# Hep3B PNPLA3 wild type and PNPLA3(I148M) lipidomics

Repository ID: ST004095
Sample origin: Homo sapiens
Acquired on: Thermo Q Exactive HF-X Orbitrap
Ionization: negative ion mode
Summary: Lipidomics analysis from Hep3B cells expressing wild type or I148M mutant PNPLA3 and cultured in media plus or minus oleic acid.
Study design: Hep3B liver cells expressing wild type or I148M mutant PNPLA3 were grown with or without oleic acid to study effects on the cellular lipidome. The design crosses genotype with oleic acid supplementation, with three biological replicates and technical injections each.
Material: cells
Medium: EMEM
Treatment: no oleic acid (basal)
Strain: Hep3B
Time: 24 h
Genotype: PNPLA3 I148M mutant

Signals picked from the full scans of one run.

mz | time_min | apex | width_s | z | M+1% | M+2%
264.1606 | 2.15 | 8.9e4 | 17 | 1 | 18 | -
552.3310 | 2.23 | 4.6e4 | 13 | 1 | 32 | -
451.1257 | 2.26 | 6.2e4 | 11 | - | - | -
464.2781 | 2.29 | 4.7e4 | 7 | 1 | 33 | -
381.2317 | 2.35 | 9.8e4 | 6 | 1 | 22 | -
495.1883 | 2.46 | 2.0e5 | 6 | 1 | 31 | -
473.2825 | 2.48 | 3.0e5 | 7 | 1 | 28 | 4
381.1954 | 2.48 | 5.2e4 | 6 | - | - | -
425.2579 | 2.49 | 8.1e4 | 6 | 1 | 25 | -
300.0965 | 2.54 | 2.2e5 | 251 | 1 | 16 | -
212.9644 | 2.55 | 4.8e4 | 23 | - | - | -
1035.6630 | 2.55 | 4.1e4 | 6 | - | - | -
540.5586 | 2.55 | 3.7e4 | 7 | - | - | -
608.3180 | 2.57 | 2.0e5 | 10 | 1 | 36 | -
676.3054 | 2.57 | 7.8e4 | 7 | - | - | -
670.2894 | 2.57 | 5.8e4 | 7 | - | - | -
744.2931 | 2.58 | 3.9e4 | 7 | - | - | -
255.2330 | 2.60 | 8.4e4 | 12 | - | - | -
314.1122 | 2.60 | 7.5e4 | 249 | - | - | -
348.9540 | 2.60 | 4.4e4 | 23 | - | - | -
947.6109 | 2.60 | 4.3e4 | 5 | - | - | -
304.9138 | 2.60 | 4.1e4 | 15 | - | - | -
540.0943 | 2.60 | 4.0e4 | 7 | - | - | -
368.9612 | 2.60 | 3.4e4 | 25 | - | - | -
520.2657 | 2.63 | 1.4e5 | 7 | 1 | 33 | -
441.2466 | 2.63 | 6.3e4 | 14 | - | - | -
453.3003 | 2.63 | 4.0e4 | 6 | - | - | -
582.2351 | 2.63 | 3.5e4 | 5 | - | - | -
321.2101 | 2.64 | 1.2e5 | 6 | - | - | -
210.8836 | 2.64 | 6.9e4 | 27 | - | - | -
407.1690 | 2.64 | 3.6e4 | 5 | - | - | -
515.2626 | 2.66 | 1.7e5 | 12 | 1 | 22 | -
232.9863 | 2.66 | 1.6e5 | 26 | - | - | -
384.9352 | 2.66 | 9.8e4 | 20 | - | - | -
447.2753 | 2.66 | 6.1e4 | 10 | - | - | -
401.0825 | 2.67 | 4.8e4 | 17 | - | - | -
285.2071 | 2.67 | 3.6e4 | 6 | - | - | -
299.9189 | 2.69 | 1.4e5 | 18 | - | - | -
709.3652 | 2.69 | 6.9e4 | 11 | - | - | -
777.3525 | 2.69 | 4.9e4 | 7 | - | - | -
771.3359 | 2.70 | 4.2e4 | 10 | - | - | -
573.1353 | 2.70 | 3.9e4 | 8 | - | - | -
506.3249 | 2.72 | 1.9e5 | 9 | 1 | 30 | -
214.5259 | 2.72 | 1.0e5 | 19 | - | - | -
573.6377 | 2.72 | 5.6e4 | 9 | - | - | -
1101.7807 | 2.72 | 5.4e4 | 7 | 1 | 85 | -
281.2487 | 2.72 | 5.1e4 | 12 | - | - | -
212.8814 | 2.72 | 5.1e4 | 23 | - | - | -
359.0709 | 2.72 | 4.1e4 | 25 | - | - | -
302.8288 | 2.72 | 4.0e4 | 18 | - | - | -
641.3775 | 2.73 | 2.8e5 | 11 | 1 | 36 | -
512.3628 | 2.73 | 9.6e4 | 8 | - | - | -
703.3481 | 2.73 | 6.7e4 | 7 | - | - | -
297.0591 | 2.73 | 4.3e4 | 27 | - | - | -
634.3332 | 2.73 | 4.0e4 | 10 | - | - | -
212.9987 | 2.73 | 4.0e4 | 9 | - | - | -
295.2278 | 2.73 | 3.4e4 | 13 | - | - | -
387.1027 | 2.75 | 4.5e4 | 16 | - | - | -
288.2928 | 2.76 | 6.6e4 | 7 | - | - | -
210.9687 | 2.76 | 6.6e4 | 98 | - | - | -
638.3673 | 2.76 | 5.5e4 | 16 | - | - | -
430.0688 | 2.76 | 3.6e4 | 6 | - | - | -
271.0159 | 2.78 | 1.8e5 | 25 | - | - | -
553.3251 | 2.78 | 1.7e5 | 7 | 1 | 19 | -
249.9635 | 2.78 | 1.3e5 | 23 | 1 | 27 | -
264.9342 | 2.78 | 4.6e4 | 21 | - | - | -
550.3146 | 2.78 | 3.9e4 | 6 | - | - | -
256.9550 | 2.78 | 3.7e4 | 10 | - | - | -
546.2812 | 2.80 | 7.1e4 | 8 | - | - | -
491.2625 | 2.81 | 1.8e5 | 13 | 1 | 36 | -
621.3128 | 2.81 | 3.8e4 | 4 | - | - | -
423.2752 | 2.84 | 7.4e4 | 13 | 1 | 27 | -
413.2462 | 2.86 | 4.5e4 | 12 | - | - | -
480.3104 | 2.86 | 3.5e4 | 10 | - | - | -
681.2965 | 2.94 | 3.5e4 | 9 | - | - | -
301.2173 | 2.95 | 3.7e4 | 10 | - | - | -
339.2327 | 2.97 | 7.8e4 | 12 | 1 | 25 | -
524.3357 | 3.03 | 1.0e5 | 12 | 1 | 30 | -
599.3204 | 3.11 | 2.2e5 | 6 | 1 | 31 | 9
436.2832 | 3.11 | 1.4e5 | 7 | 1 | 22 | -
666.3993 | 3.13 | 4.0e4 | 19 | - | - | -
511.3042 | 3.14 | 8.4e4 | 8 | 1 | 35 | -
526.3516 | 3.18 | 6.4e4 | 12 | 1 | 32 | -
271.2280 | 3.22 | 9.9e4 | 7 | 1 | 18 | -
365.2366 | 3.22 | 3.4e4 | 7 | 1 | 22 | -
524.2995 | 3.25 | 7.5e4 | 14 | 1 | 29 | -
462.2991 | 3.27 | 4.5e4 | 9 | 1 | 31 | -
580.3622 | 3.35 | 4.2e4 | 12 | 1 | 36 | -
492.3097 | 3.40 | 4.9e4 | 9 | 1 | 35 | -
511.3043 | 3.43 | 5.1e4 | 7 | 1 | 28 | -
297.2435 | 3.48 | 4.0e4 | 19 | 1 | 20 | -
427.1581 | 3.49 | 4.2e4 | 12 | 1 | 41 | -
353.1428 | 3.68 | 3.9e4 | 11 | 1 | 21 | -
303.2329 | 3.79 | 1.1e5 | 12 | 1 | 28 | -
375.2753 | 3.80 | 3.8e4 | 12 | 1 | 16 | -
443.2627 | 3.83 | 5.5e4 | 14 | 1 | 31 | -
694.4304 | 3.89 | 1.7e5 | 23 | 1 | 45 | -
228.9054 | 3.89 | 9.8e4 | 31 | - | - | -
720.4461 | 3.94 | 5.0e4 | 19 | 1 | 42 | -
555.1549 | 3.96 | 5.3e4 | 5 | - | - | -
834.2948 | 3.97 | 3.7e4 | 5 | - | - | -
348.9540 | 3.99 | 6.4e4 | 24 | - | - | -
704.3370 | 3.99 | 6.4e4 | 13 | 1 | 52 | -
636.3495 | 4.00 | 2.1e5 | 11 | 1 | 40 | -
264.9343 | 4.00 | 5.8e4 | 13 | - | - | -
401.0826 | 4.00 | 5.0e4 | 18 | - | - | -
568.1142 | 4.00 | 4.2e4 | 8 | - | - | -
275.0763 | 4.02 | 8.3e4 | 32 | - | - | -
299.9190 | 4.02 | 7.9e4 | 18 | - | - | -
1003.6735 | 4.02 | 6.2e4 | 6 | 1 | 58 | -
344.9790 | 4.02 | 4.5e4 | 15 | - | - | -
212.9788 | 4.03 | 3.1e5 | 23 | - | - | -
384.9352 | 4.03 | 1.7e5 | 22 | - | - | -
329.2484 | 4.03 | 5.0e4 | 6 | - | - | -
207.0883 | 4.03 | 4.8e4 | 20 | - | - | -
232.9863 | 4.05 | 2.7e5 | 21 | - | - | -
469.2780 | 4.05 | 2.2e5 | 14 | 1 | 26 | -
401.2906 | 4.05 | 1.4e5 | 8 | 1 | 19 | -
616.2844 | 4.05 | 9.4e4 | 8 | - | - | -
214.5214 | 4.05 | 9.3e4 | 8 | - | - | -
684.2715 | 4.05 | 7.0e4 | 7 | - | - | -
210.8836 | 4.05 | 6.4e4 | 12 | - | - | -
961.6264 | 4.05 | 5.8e4 | 4 | - | - | -
391.2625 | 4.05 | 5.2e4 | 10 | - | - | -
678.2554 | 4.05 | 4.9e4 | 5 | - | - | -
746.2427 | 4.05 | 4.2e4 | 7 | - | - | -
483.3923 | 4.05 | 3.7e4 | 6 | - | - | -
387.1029 | 4.05 | 3.6e4 | 17 | - | - | -
271.0160 | 4.06 | 2.0e5 | 25 | - | - | -
283.2642 | 4.06 | 1.2e5 | 8 | - | - | -
214.5250 | 4.06 | 9.5e4 | 13 | - | - | -
610.2676 | 4.06 | 7.5e4 | 6 | - | - | -
430.0689 | 4.06 | 5.5e4 | 10 | - | - | -
480.1092 | 4.06 | 4.5e4 | 5 | - | - | -
772.3242 | 4.06 | 4.3e4 | 14 | - | - | -
477.2559 | 4.06 | 3.8e4 | 7 | - | - | -
279.2330 | 4.08 | 3.8e4 | 8 | - | - | -
407.1687 | 4.08 | 3.7e4 | 8 | - | - | -
594.3776 | 4.09 | 2.5e5 | 12 | 1 | 36 | -
368.9615 | 4.09 | 5.2e4 | 23 | - | - | -
578.3464 | 4.33 | 3.4e4 | 22 | - | - | -
299.2591 | 4.48 | 3.4e4 | 14 | 1 | 24 | -
582.3778 | 4.52 | 4.6e4 | 14 | - | - | -
552.3674 | 4.70 | 4.7e4 | 17 | 1 | 35 | -
464.3145 | 4.80 | 2.5e5 | 8 | 1 | 24 | -
582.3776 | 4.92 | 9.8e4 | 15 | 1 | 37 | -
299.2590 | 4.92 | 5.8e4 | 9 | 1 | 25 | -
554.3827 | 4.94 | 4.5e4 | 18 | 1 | 36 | -
466.3304 | 4.95 | 3.5e4 | 9 | 1 | 27 | -
494.3253 | 5.01 | 9.5e4 | 8 | 1 | 35 | -
635.4165 | 5.17 | 8.6e4 | 7 | 1 | 39 | -
400.1556 | 5.27 | 8.1e4 | 13 | 1 | 24 | -
514.8929 | 5.27 | 7.8e4 | 26 | - | - | -
576.8634 | 5.27 | 4.5e4 | 23 | - | - | -
255.2328 | 5.29 | 2.3e5 | 8 | 1 | 25 | -
355.1582 | 5.29 | 1.9e5 | 13 | 1 | 22 | -
316.9476 | 5.29 | 1.4e5 | 22 | - | - | -
473.2825 | 5.29 | 1.1e5 | 6 | 1 | 27 | -
371.1531 | 5.29 | 1.1e5 | 11 | 1 | 21 | -
481.3320 | 5.29 | 8.6e4 | 6 | 1 | 29 | -
301.2383 | 5.29 | 4.3e4 | 12 | - | - | -
407.1685 | 5.29 | 4.1e4 | 10 | - | - | -
239.1286 | 5.29 | 3.7e4 | 17 | - | - | -
288.9365 | 5.29 | 3.6e4 | 27 | - | - | -
293.1758 | 5.31 | 1.7e5 | 17 | 1 | 19 | -
310.9310 | 5.31 | 7.7e4 | 34 | - | - | -
452.9225 | 5.31 | 7.4e4 | 21 | - | - | -
520.9100 | 5.31 | 6.5e4 | 25 | - | - | -
743.5948 | 5.31 | 6.0e4 | 18 | 1 | 55 | -
362.9418 | 5.31 | 3.7e4 | 15 | - | - | -
319.1158 | 5.31 | 3.6e4 | 14 | - | - | -
226.9654 | 5.31 | 3.5e4 | 11 | - | - | -
232.9863 | 5.32 | 2.2e5 | 27 | - | - | -
264.9343 | 5.32 | 8.3e4 | 22 | - | - | -
368.9614 | 5.32 | 7.7e4 | 24 | - | - | -
214.5212 | 5.32 | 5.8e4 | 17 | - | - | -
300.9750 | 5.32 | 4.9e4 | 23 | - | - | -
215.1285 | 5.32 | 3.7e4 | 23 | - | - | -
811.5822 | 5.34 | 1.5e5 | 25 | - | - | -
760.5858 | 5.34 | 5.6e4 | 24 | - | - | -
737.5801 | 5.35 | 8.6e4 | 24 | - | - | -
385.9386 | 5.35 | 3.8e4 | 22 | - | - | -
650.8679 | 5.35 | 3.5e4 | 26 | - | - | -
221.1543 | 5.38 | 3.4e4 | 22 | - | - | -
271.0159 | 5.40 | 1.7e5 | 31 | - | - | -
759.5915 | 5.40 | 4.2e4 | 22 | - | - | -
344.9790 | 5.40 | 3.9e4 | 28 | - | - | -
735.5817 | 5.41 | 1.9e5 | 28 | 1 | 57 | -
582.8804 | 5.41 | 6.4e4 | 18 | - | - | -
862.5939 | 5.41 | 4.6e4 | 22 | - | - | -
212.8814 | 5.41 | 4.3e4 | 22 | - | - | -
210.8836 | 5.41 | 4.2e4 | 30 | - | - | -
381.1738 | 5.43 | 1.9e5 | 12 | 1 | 30 | -
715.6129 | 5.43 | 6.8e4 | 24 | 1 | 49 | -
304.9139 | 5.43 | 5.9e4 | 30 | - | - | -
440.8886 | 5.43 | 4.8e4 | 24 | - | - | -
738.5823 | 5.43 | 4.4e4 | 19 | - | - | -
588.8976 | 5.43 | 3.6e4 | 27 | - | - | -
372.9013 | 5.43 | 3.4e4 | 19 | - | - | -
426.1716 | 5.44 | 1.0e5 | 11 | 1 | 26 | -
829.5925 | 5.44 | 4.2e4 | 17 | 1 | 72 | -
239.0922 | 5.44 | 4.1e4 | 16 | - | - | -
212.9787 | 5.46 | 3.1e5 | 27 | - | - | -
397.1685 | 5.46 | 9.2e4 | 12 | 1 | 31 | -
207.0883 | 5.46 | 7.3e4 | 25 | - | - | -
742.6320 | 5.48 | 1.8e5 | 25 | 1 | 50 | -
446.9055 | 5.48 | 8.7e4 | 29 | - | - | -
214.5232 | 5.48 | 6.4e4 | 10 | - | - | -
327.2539 | 5.48 | 6.3e4 | 8 | - | - | -
839.6186 | 5.49 | 1.7e5 | 22 | 1 | 71 | 25
357.2800 | 5.49 | 1.5e5 | 11 | 1 | 29 | -
508.8758 | 5.49 | 4.9e4 | 25 | - | - | -
637.4324 | 5.49 | 3.6e4 | 11 | - | - | -
766.6214 | 5.49 | 3.5e4 | 23 | - | - | -
333.0951 | 5.49 | 3.4e4 | 18 | - | - | -
812.5855 | 5.51 | 8.1e4 | 24 | - | - | -
294.9499 | 5.51 | 8.0e4 | 25 | - | - | -
758.5881 | 5.51 | 6.6e4 | 25 | - | - | -
348.9540 | 5.52 | 5.4e4 | 30 | - | - | -
249.9779 | 5.55 | 2.2e5 | 4 | - | - | -
207.9307 | 5.55 | 5.1e4 | 6 | - | - | -
232.9311 | 5.69 | 3.8e4 | 5 | - | - | -
533.2920 | 5.94 | 5.1e4 | 7 | 1 | 32 | -
596.3935 | 6.04 | 1.4e5 | 17 | 1 | 37 | 8
534.3565 | 6.07 | 1.3e5 | 8 | 1 | 30 | -
812.5854 | 6.18 | 4.6e4 | 19 | - | - | -
738.5831 | 6.18 | 3.8e4 | 14 | 1 | 31 | -
742.6322 | 6.19 | 1.3e5 | 21 | - | - | -
743.5950 | 6.19 | 5.5e4 | 20 | 1 | 46 | -
727.6484 | 6.21 | 3.7e4 | 16 | - | - | -
735.5820 | 6.22 | 1.9e5 | 25 | 1 | 51 | -
839.6187 | 6.22 | 8.8e4 | 17 | - | - | -
760.5856 | 6.22 | 5.3e4 | 16 | - | - | -
815.6046 | 6.25 | 1.4e5 | 23 | - | - | -
811.5822 | 6.25 | 8.7e4 | 15 | - | - | -
743.6356 | 6.25 | 6.7e4 | 27 | 1 | 30 | -
446.3765 | 6.25 | 6.1e4 | 9 | 1 | 45 | -
715.6135 | 6.27 | 7.2e4 | 16 | 1 | 52 | 32
840.6216 | 6.27 | 6.3e4 | 15 | 1 | 36 | -
467.2139 | 6.33 | 4.4e4 | 8 | 1 | 41 | -
407.2475 | 6.42 | 5.5e4 | 8 | - | - | -
521.2403 | 6.44 | 3.9e4 | 8 | - | - | -
212.9645 | 6.52 | 4.2e4 | 79 | - | - | -
359.2957 | 6.66 | 4.5e4 | 6 | - | - | -
580.3622 | 6.79 | 3.4e4 | 12 | - | - | -
327.2905 | 6.81 | 3.7e4 | 5 | - | - | -
494.3625 | 6.89 | 7.1e4 | 11 | 1 | 30 | -
582.4141 | 6.90 | 5.1e4 | 14 | 1 | 44 | -
883.5135 | 6.90 | 4.6e4 | 5 | 1 | 44 | -
522.3566 | 6.90 | 3.8e4 | 6 | - | - | -
839.4873 | 7.01 | 1.5e5 | 5 | 1 | 53 | 13
481.3322 | 7.07 | 4.0e4 | 14 | - | - | -
887.6194 | 7.08 | 3.8e4 | 7 | 1 | 73 | -
758.5882 | 7.10 | 4.9e4 | 9 | - | - | -
1045.0656 | 7.10 | 4.4e4 | 14 | - | - | -
588.8979 | 7.10 | 4.3e4 | 14 | - | - | -
650.8680 | 7.10 | 3.9e4 | 11 | - | - | -
858.5745 | 7.10 | 3.9e4 | 8 | - | - | -
791.6127 | 7.10 | 3.5e4 | 10 | - | - | -
232.9863 | 7.11 | 1.6e5 | 16 | - | - | -
840.6214 | 7.11 | 1.5e5 | 9 | - | - | -
409.3112 | 7.11 | 7.5e4 | 45 | - | - | -
471.3478 | 7.11 | 4.7e4 | 4 | - | - | -
536.8841 | 7.11 | 3.7e4 | 11 | - | - | -
274.9769 | 7.11 | 3.4e4 | 9 | - | - | -
815.4881 | 7.13 | 1.3e5 | 6 | 1 | 61 | -
399.1843 | 7.13 | 1.1e5 | 7 | 1 | 27 | -
737.5803 | 7.13 | 1.0e5 | 71 | - | - | -
452.9229 | 7.13 | 7.6e4 | 10 | - | - | -
250.9645 | 7.13 | 4.6e4 | 5 | - | - | -
407.1688 | 7.13 | 4.4e4 | 9 | - | - | -
556.8810 | 7.13 | 3.6e4 | 10 | - | - | -
841.6276 | 7.14 | 1.6e5 | 9 | 1 | 46 | -
736.5855 | 7.14 | 1.3e5 | 47 | - | - | -
520.9099 | 7.14 | 1.2e5 | 11 | - | - | -
446.9058 | 7.14 | 9.9e4 | 12 | - | - | -
309.2800 | 7.14 | 9.5e4 | 6 | - | - | -
214.5165 | 7.14 | 6.0e4 | 10 | - | - | -
582.8804 | 7.14 | 5.7e4 | 14 | - | - | -
440.8886 | 7.14 | 4.9e4 | 8 | - | - | -
773.6422 | 7.14 | 4.8e4 | 34 | 1 | 62 | -
576.8636 | 7.14 | 4.6e4 | 10 | - | - | -
1043.0503 | 7.14 | 4.3e4 | 14 | - | - | -
226.9656 | 7.14 | 3.9e4 | 10 | - | - | -
362.9416 | 7.14 | 3.9e4 | 16 | - | - | -
329.2697 | 7.14 | 3.9e4 | 6 | - | - | -
498.9175 | 7.14 | 3.8e4 | 5 | - | - | -
790.6318 | 7.14 | 3.4e4 | 32 | - | - | -
839.6189 | 7.16 | 2.4e5 | 10 | - | - | -
283.2643 | 7.16 | 1.9e5 | 7 | 1 | 21 | -
316.9477 | 7.16 | 1.5e5 | 10 | - | - | -
383.1896 | 7.16 | 1.3e5 | 9 | - | - | -
378.9185 | 7.16 | 1.1e5 | 14 | - | - | -
715.6132 | 7.16 | 1.0e5 | 13 | - | - | -
368.9614 | 7.16 | 9.5e4 | 11 | - | - | -
812.5860 | 7.16 | 8.5e4 | 10 | - | - | -
473.2828 | 7.16 | 8.1e4 | 6 | 1 | 37 | -
743.5949 | 7.16 | 7.5e4 | 46 | - | - | -
514.8931 | 7.16 | 7.5e4 | 10 | - | - | -
816.6077 | 7.16 | 6.6e4 | 10 | - | - | -
207.0883 | 7.16 | 6.5e4 | 7 | - | - | -
857.5731 | 7.16 | 6.5e4 | 9 | - | - | -
300.9754 | 7.16 | 6.4e4 | 10 | - | - | -
765.6109 | 7.16 | 3.7e4 | 8 | - | - | -
535.1591 | 7.16 | 3.6e4 | 6 | - | - | -
333.0954 | 7.17 | 4.3e4 | 8 | - | - | -
508.8761 | 7.17 | 4.1e4 | 19 | - | - | -
789.4719 | 7.28 | 6.2e4 | 6 | 1 | 48 | -
593.4059 | 7.29 | 9.0e4 | 7 | 1 | 32 | -
661.4393 | 7.32 | 9.2e4 | 7 | 1 | 43 | -
691.5032 | 7.37 | 6.8e4 | 9 | 1 | 30 | -
765.4717 | 7.42 | 3.1e5 | 7 | 1 | 42 | -
242.9944 | 7.42 | 5.1e4 | 36 | - | - | -
871.1841 | 7.44 | 6.7e4 | 5 | - | - | -
223.0280 | 7.44 | 4.4e4 | 4 | - | - | -
744.5985 | 7.44 | 3.9e4 | 62 | - | - | -
804.1979 | 7.44 | 3.5e4 | 5 | - | - | -
215.1284 | 7.46 | 5.2e4 | 9 | - | - | -
329.0326 | 7.48 | 1.8e5 | 106 | - | - | -
299.9189 | 7.48 | 1.2e5 | 10 | - | - | -
758.5879 | 7.48 | 6.0e4 | 7 | - | - | -
204.9399 | 7.48 | 5.5e4 | 8 | - | - | -
1123.0380 | 7.48 | 5.0e4 | 10 | - | - | -
887.6192 | 7.48 | 5.0e4 | 12 | - | - | -
242.1759 | 7.48 | 4.2e4 | 12 | - | - | -
811.5825 | 7.49 | 3.1e5 | 6 | 1 | 57 | -
839.6187 | 7.49 | 2.4e5 | 7 | 1 | 63 | -
249.9636 | 7.49 | 2.3e5 | 20 | - | - | -
293.1758 | 7.49 | 1.6e5 | 8 | - | - | -
214.5191 | 7.49 | 1.4e5 | 8 | - | - | -
1137.4532 | 7.49 | 8.9e4 | 6 | 1 | 72 | -
791.6127 | 7.49 | 7.8e4 | 7 | - | - | -
296.8930 | 7.49 | 6.0e4 | 13 | - | - | -
821.6608 | 7.49 | 5.9e4 | 6 | - | - | -
857.5715 | 7.49 | 5.4e4 | 12 | - | - | -
302.8308 | 7.49 | 5.3e4 | 8 | - | - | -
280.9829 | 7.49 | 4.8e4 | 11 | - | - | -
221.1545 | 7.49 | 4.7e4 | 7 | - | - | -
716.6165 | 7.49 | 4.7e4 | 21 | - | - | -
216.3804 | 7.49 | 4.5e4 | 7 | - | - | -
236.1052 | 7.49 | 4.5e4 | 5 | - | - | -
243.1600 | 7.49 | 4.3e4 | 13 | - | - | -
401.0826 | 7.49 | 4.0e4 | 47 | - | - | -
1001.4778 | 7.51 | 3.0e5 | 6 | 1 | 58 | 18
735.5820 | 7.51 | 2.9e5 | 71 | - | - | -
841.6279 | 7.51 | 2.6e5 | 6 | 1 | 53 | -
742.6323 | 7.51 | 2.2e5 | 14 | 1 | 48 | -
1069.4660 | 7.51 | 1.6e5 | 6 | 1 | 62 | -
995.4595 | 7.51 | 1.0e5 | 6 | 1 | 80 | -
473.2824 | 7.51 | 9.7e4 | 5 | - | - | -
1063.4474 | 7.51 | 8.7e4 | 6 | 1 | 66 | -
407.1686 | 7.51 | 7.7e4 | 5 | - | - | -
1205.4388 | 7.51 | 6.6e4 | 6 | - | - | -
829.5928 | 7.51 | 6.5e4 | 5 | - | - | -
1131.4335 | 7.51 | 6.3e4 | 7 | - | - | -
1199.4204 | 7.51 | 6.3e4 | 6 | - | - | -
313.2384 | 7.51 | 6.2e4 | 10 | - | - | -
773.6417 | 7.51 | 6.1e4 | 15 | - | - | -
216.3753 | 7.51 | 6.1e4 | 6 | - | - | -
738.5831 | 7.51 | 5.9e4 | 6 | - | - | -
453.4313 | 7.51 | 5.0e4 | 9 | - | - | -
285.2073 | 7.51 | 3.9e4 | 12 | - | - | -
212.9105 | 7.52 | 2.7e5 | 112 | - | - | -
294.9501 | 7.52 | 1.3e5 | 17 | - | - | -
760.5854 | 7.52 | 5.5e4 | 23 | - | - | -
430.0689 | 7.52 | 5.2e4 | 10 | - | - | -
865.9783 | 7.52 | 4.6e4 | 7 | - | - | -
344.9790 | 7.52 | 4.5e4 | 39 | - | - | -
213.9106 | 7.52 | 4.1e4 | 13 | - | - | -
239.0922 | 7.54 | 3.5e4 | 3 | - | - | -
562.3878 | 7.58 | 2.7e5 | 7 | 1 | 39 | -
650.4406 | 7.60 | 6.2e4 | 14 | 1 | 36 | -
717.5192 | 7.62 | 1.2e5 | 10 | 1 | 42 | 20
506.3614 | 7.62 | 5.4e4 | 9 | - | - | -
788.5091 | 7.62 | 4.2e4 | 7 | 1 | 69 | -
694.4669 | 7.63 | 8.2e4 | 17 | 1 | 37 | -
858.5480 | 7.71 | 4.4e4 | 11 | - | - | -
624.4246 | 7.72 | 6.5e4 | 11 | 1 | 33 | -
664.4354 | 7.80 | 3.9e4 | 7 | 1 | 35 | -
717.4719 | 7.83 | 3.8e4 | 8 | - | - | -
779.4865 | 8.05 | 4.6e4 | 6 | 1 | 51 | -
776.5001 | 8.08 | 9.3e4 | 6 | 1 | 45 | -
879.5032 | 8.10 | 5.6e4 | 6 | 1 | 52 | -
705.5195 | 8.15 | 9.4e4 | 13 | 1 | 36 | -
901.5452 | 8.18 | 6.5e4 | 6 | 1 | 50 | -
229.9055 | 8.19 | 5.1e4 | 94 | - | - | -
1243.7178 | 8.21 | 4.8e4 | 7 | 1 | 72 | -
767.4885 | 8.21 | 4.6e4 | 7 | 1 | 48 | -
829.4883 | 8.22 | 1.5e5 | 6 | 1 | 42 | -
866.5556 | 8.25 | 4.4e4 | 14 | - | - | -
842.5559 | 8.29 | 1.8e5 | 19 | 1 | 47 | -
935.5058 | 8.29 | 4.7e4 | 7 | 1 | 60 | -
766.5248 | 8.30 | 5.7e4 | 12 | 1 | 53 | -
893.5342 | 8.30 | 4.2e4 | 6 | - | - | -
868.5705 | 8.35 | 6.4e4 | 28 | 1 | 53 | -
901.5457 | 8.35 | 5.5e4 | 7 | 1 | 51 | -
896.5453 | 8.36 | 9.5e4 | 10 | 1 | 61 | 24
754.5033 | 8.39 | 5.7e4 | 9 | 1 | 35 | -
690.4509 | 8.39 | 4.5e4 | 9 | - | - | -
691.4554 | 8.41 | 6.5e4 | 6 | 1 | 29 | -
